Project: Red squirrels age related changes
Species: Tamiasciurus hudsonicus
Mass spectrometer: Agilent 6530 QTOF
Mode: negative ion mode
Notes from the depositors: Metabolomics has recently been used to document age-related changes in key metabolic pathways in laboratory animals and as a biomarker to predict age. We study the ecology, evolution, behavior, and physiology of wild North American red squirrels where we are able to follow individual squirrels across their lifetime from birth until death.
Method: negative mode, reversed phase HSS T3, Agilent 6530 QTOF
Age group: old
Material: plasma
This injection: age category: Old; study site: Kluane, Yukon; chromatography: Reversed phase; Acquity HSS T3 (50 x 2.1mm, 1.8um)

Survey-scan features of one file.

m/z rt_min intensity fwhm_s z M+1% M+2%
905.824 22.98 5.5e3 3 1 69 -
417.335 22.98 4.7e3 3 - - -
669.577 22.98 4.7e3 3 1 50 -
659.546 22.98 3.7e3 2 - - -
994.721 22.98 3.0e3 4 1 69 36
589.440 22.98 2.7e3 5 - - -
313.170 22.98 2.2e3 5 - - -
943.715 22.98 2.2e3 5 - - -
800.508 22.98 2.0e3 5 1 59 -
959.733 22.98 1.8e3 5 1 50 -
509.369 22.98 1.8e3 6 - - -
493.369 22.98 1.8e3 6 - - -
695.454 22.98 1.7e3 8 - - -
929.677 22.98 1.7e3 3 - - -
768.484 22.98 4.1e3 6 1 56 -
837.533 22.98 1.9e3 8 - - -
411.205 22.98 1.8e3 4 - - -
850.542 22.99 7.9e3 10 1 48 -
597.385 22.99 5.2e3 3 - - -
923.750 22.99 2.7e3 5 - - -
819.530 22.99 2.1e3 8 - - -
413.309 22.99 1.9e3 2 - - -
586.370 22.99 1.8e3 2 - - -
898.548 23.00 6.5e3 11 1 57 -
429.181 23.00 3.5e3 6 - - -
687.502 23.00 2.7e3 6 - - -
679.457 23.00 2.6e3 5 - - -
820.522 23.00 2.1e3 9 - - -
678.456 23.01 4.0e3 5 1 63 -
748.472 23.01 3.0e3 6 - - -
949.762 23.01 2.3e3 4 1 68 -
761.495 23.01 2.0e3 7 - - -
750.469 23.01 1.8e3 4 - - -
925.554 23.01 1.7e3 6 - - -
431.178 23.01 1.7e3 5 - - -
760.479 23.02 4.8e3 5 - - -
531.348 23.02 4.6e3 4 1 36 -
758.469 23.02 3.6e3 8 1 54 -
541.375 23.02 2.9e3 4 - - -
908.573 23.02 2.7e3 6 - - -
533.355 23.02 2.0e3 3 1 43 -
451.346 23.03 6.2e3 5 1 30 -
892.555 23.03 5.3e3 16 1 49 -
410.178 23.03 3.0e3 3 - - -
555.391 23.03 2.0e3 5 1 40 -
933.570 23.03 2.0e3 7 - - -
944.567 23.03 2.0e3 14 1 55 -
906.598 23.03 6.8e3 6 1 50 -
914.545 23.03 3.9e3 21 1 55 -
568.367 23.03 1.9e3 9 - - -
764.491 23.03 1.7e3 4 - - -
443.295 23.04 7.6e3 3 1 25 31
819.544 23.04 2.0e3 8 - - -
841.538 23.04 1.8e3 8 - - -
523.292 23.04 1.7e3 4 - - -
337.235 23.05 8.0e3 3 1 19 -
442.203 23.05 6.6e3 4 1 34 -
615.538 23.05 4.5e3 3 1 56 -
838.528 23.05 3.1e3 25 - - -
398.178 23.05 2.6e3 2 - - -
666.453 23.05 2.5e3 2 - - -
910.575 23.05 2.4e3 12 1 66 -
926.566 23.05 2.3e3 6 - - -
417.183 23.05 2.3e3 4 - - -
824.515 23.06 9.5e3 7 1 50 58
703.489 23.06 4.1e3 6 - - -
797.518 23.06 3.7e3 4 - - -
704.479 23.06 3.1e3 3 - - -
882.550 23.06 3.0e3 16 1 65 -
746.489 23.06 2.1e3 10 - - -
667.465 23.06 1.8e3 2 - - -
705.475 23.07 3.3e3 4 1 47 -
653.554 23.07 3.0e3 3 1 46 17
455.199 23.07 2.4e3 3 - - -
775.521 23.07 1.8e3 6 - - -
375.252 23.08 6.6e3 3 1 28 -
480.220 23.08 5.5e3 3 1 33 -
778.557 23.08 4.8e3 4 1 54 18
436.192 23.08 2.3e3 4 - - -
975.781 23.08 1.7e3 2 1 68 -
744.486 23.09 3.0e3 5 1 58 -
865.557 23.09 1.7e3 7 - - -
539.361 23.10 2.4e3 4 1 48 -
726.517 23.10 2.0e3 8 - - -
962.577 23.10 1.7e3 15 - - -
711.504 23.12 5.9e3 6 1 42 -
772.507 23.13 5.3e3 9 1 49 -
481.350 23.13 1.9e3 8 1 39 -
864.574 23.13 4.8e3 6 - - -
363.252 23.13 4.0e3 3 - - -
776.536 23.13 3.7e3 5 1 42 -
468.219 23.13 3.4e3 4 1 40 -
424.200 23.13 2.2e3 3 - - -
462.371 23.13 1.9e3 2 - - -
607.394 23.13 1.8e3 2 1 38 -
775.529 23.13 1.8e3 3 - - -
842.552 23.14 8.4e3 5 1 58 -
800.537 23.14 5.3e3 10 1 47 -
725.515 23.14 3.9e3 7 - - -
806.552 23.14 3.5e3 8 1 57 -
853.550 23.14 2.2e3 4 - - -
804.533 23.15 1.9e3 7 1 53 -
715.493 23.15 1.7e3 5 - - -
754.504 23.15 1.7e3 5 - - -
926.547 23.17 6.4e3 5 1 59 -
908.578 23.17 1.9e3 2 - - -
848.542 23.18 1.0e4 5 1 54 -
770.499 23.18 6.2e3 6 1 53 -
231.932 23.18 1.9e3 10 - - -
891.549 23.18 3.9e3 19 - - -
173.926 23.18 3.3e3 8 - - -
839.531 23.18 1.9e3 26 - - -
968.543 23.19 4.0e3 9 1 59 -
173.959 23.19 2.9e3 10 - - -
802.542 23.19 2.7e3 16 1 52 62
129.936 23.19 2.7e3 8 - - -
786.516 23.19 2.2e3 6 - - -
725.500 23.19 1.8e3 11 - - -
896.576 23.19 1.7e3 4 - - -
217.952 23.20 9.7e3 10 1 20 7
830.533 23.20 4.2e3 5 - - -
791.534 23.20 2.2e3 7 - - -
451.341 23.20 2.0e3 5 - - -
681.455 23.20 1.9e3 7 1 47 -
412.193 23.21 6.8e3 3 - - -
847.555 23.21 5.4e3 10 - - -
946.569 23.21 2.6e3 10 1 66 -
906.584 23.21 2.4e3 8 - - -
134.865 23.21 2.3e3 18 - - -
865.578 23.21 2.2e3 5 - - -
820.537 23.21 1.8e3 5 - - -
796.515 23.22 7.7e3 6 1 56 -
869.557 23.22 2.2e3 11 - - -
601.203 23.22 2.0e3 6 1 62 -
470.199 23.23 4.6e3 7 1 45 -
826.531 23.23 3.0e3 8 1 57 -
681.473 23.23 2.2e3 4 - - -
825.512 23.23 1.9e3 3 - - -
477.354 23.23 1.9e3 5 - - -
839.518 23.23 1.8e3 4 - - -
383.190 23.23 9.4e3 4 1 39 15
567.535 23.23 7.4e3 3 1 41 -
709.485 23.23 5.9e3 8 - - -
319.241 23.23 5.3e3 3 - - -
947.750 23.23 4.5e3 3 1 49 -
692.485 23.23 3.4e3 6 - - -
419.242 23.23 3.1e3 3 - - -
729.622 23.23 3.0e3 4 1 59 -
697.485 23.23 2.1e3 6 - - -
666.457 23.23 1.6e3 3 - - -
930.738 23.23 1.6e3 3 - - -
932.755 23.24 1.1e4 3 1 62 24
931.759 23.24 6.7e3 3 - - -
836.538 23.24 3.4e3 14 1 53 -
402.164 23.24 3.4e3 4 - - -
657.499 23.24 3.3e3 2 - - -
593.478 23.24 2.8e3 4 1 56 -
946.729 23.24 2.8e3 5 - - -
667.469 23.24 2.4e3 5 1 37 -
680.485 23.24 2.2e3 2 - - -
607.392 23.24 2.1e3 3 1 42 -
927.722 23.24 2.1e3 4 - - -
673.454 23.24 2.1e3 7 - - -
659.450 23.24 1.8e3 5 - - -
398.214 23.24 1.8e3 5 - - -
775.529 23.25 3.9e3 5 - - -
661.448 23.25 2.3e3 11 - - -
679.443 23.25 1.9e3 9 - - -
846.552 23.26 1.1e4 9 - - -
431.196 23.27 4.8e3 6 1 29 -
840.540 23.28 9.1e3 8 1 52 -
808.528 23.28 6.3e3 4 1 55 57
887.560 23.28 6.1e3 35 - - -
908.552 23.28 2.0e3 6 - - -
433.210 23.28 2.0e3 3 1 29 -
823.526 23.28 1.9e3 5 - - -
871.562 23.28 2.0e3 13 - - -
932.577 23.29 2.5e3 17 1 50 -
720.502 23.30 2.5e3 4 - - -
910.563 23.30 2.0e3 11 - - -
482.235 23.31 9.7e3 4 1 39 12
624.427 23.31 8.7e3 4 1 39 11
438.209 23.31 4.3e3 4 1 43 14
746.518 23.31 2.9e3 4 1 57 -
536.373 23.31 2.7e3 4 1 39 -
496.215 23.31 2.3e3 4 - - -
715.526 23.31 1.7e3 4 - - -
721.495 23.32 3.9e3 3 1 57 66
409.207 23.32 3.3e3 3 - - -
600.485 23.32 3.0e3 3 - - -
866.556 23.32 2.3e3 13 - - -
959.774 23.32 2.1e3 2 - - -
702.490 23.32 1.9e3 3 - - -
355.285 23.32 1.8e3 3 - - -
703.486 23.32 1.7e3 3 1 43 -
424.232 23.32 1.6e3 5 - - -
798.530 23.33 1.0e4 6 1 51 -
683.464 23.33 6.2e3 6 1 42 -
727.534 23.33 4.4e3 6 1 46 -
815.537 23.33 2.3e3 7 - - -
